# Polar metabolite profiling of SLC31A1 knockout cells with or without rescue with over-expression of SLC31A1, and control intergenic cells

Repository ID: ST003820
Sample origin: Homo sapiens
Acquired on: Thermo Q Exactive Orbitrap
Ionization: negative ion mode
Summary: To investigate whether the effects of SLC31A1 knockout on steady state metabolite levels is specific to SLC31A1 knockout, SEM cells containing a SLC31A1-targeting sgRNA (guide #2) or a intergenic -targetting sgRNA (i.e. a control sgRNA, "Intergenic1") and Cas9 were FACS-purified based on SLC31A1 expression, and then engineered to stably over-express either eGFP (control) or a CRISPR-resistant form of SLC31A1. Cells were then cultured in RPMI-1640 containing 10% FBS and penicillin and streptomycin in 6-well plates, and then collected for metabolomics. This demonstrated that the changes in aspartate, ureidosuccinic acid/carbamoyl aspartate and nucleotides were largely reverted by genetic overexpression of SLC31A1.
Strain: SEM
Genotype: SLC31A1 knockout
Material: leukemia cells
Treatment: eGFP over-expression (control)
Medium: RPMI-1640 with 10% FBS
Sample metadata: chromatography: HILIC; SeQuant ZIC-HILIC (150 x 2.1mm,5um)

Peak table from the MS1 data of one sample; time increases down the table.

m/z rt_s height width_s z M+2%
149.061 131 4.6e5 21 - -
337.991 131 3.9e5 15 - -
525.086 131 3.8e5 11 - -
561.231 131 3.6e5 8 1 -
179.000 131 3.4e5 6 - -
383.058 132 3.8e5 5 - -
399.050 132 2.9e5 7 - -
135.056 133 1.6e6 34 - -
577.027 133 5.8e5 15 1 -
202.108 133 5.5e5 13 - -
187.007 133 5.1e5 13 - -
487.183 133 4.4e5 8 - -
548.011 133 3.5e5 10 - -
153.016 133 3.3e5 11 - -
128.035 134 1.6e6 150 - -
178.999 134 4.6e5 11 - -
125.900 134 2.8e5 34 - -
147.020 136 3.2e6 14 - -
185.028 136 8.7e5 18 - -
154.022 136 4.3e5 14 - -
123.010 136 3.9e5 11 - -
169.008 136 3.0e5 22 - -
148.987 136 3.0e5 10 - -
149.000 136 3.0e5 14 - -
194.039 136 2.8e5 13 - -
377.012 138 1.1e6 12 1 -
548.996 138 9.1e5 13 1 14
179.046 139 3.9e5 19 - -
156.012 139 3.7e5 21 - -
467.026 139 3.4e5 10 1 25
445.173 139 3.3e5 8 - -
151.051 141 1.2e6 29 - -
182.046 141 8.4e5 21 - -
222.970 141 3.1e5 5 - -
336.996 141 2.7e5 13 - -
125.988 142 3.1e6 18 1 -
93.035 142 5.3e5 14 - -
130.059 142 2.8e5 24 - -
143.980 142 2.8e5 10 - -
197.012 144 2.1e6 18 - -
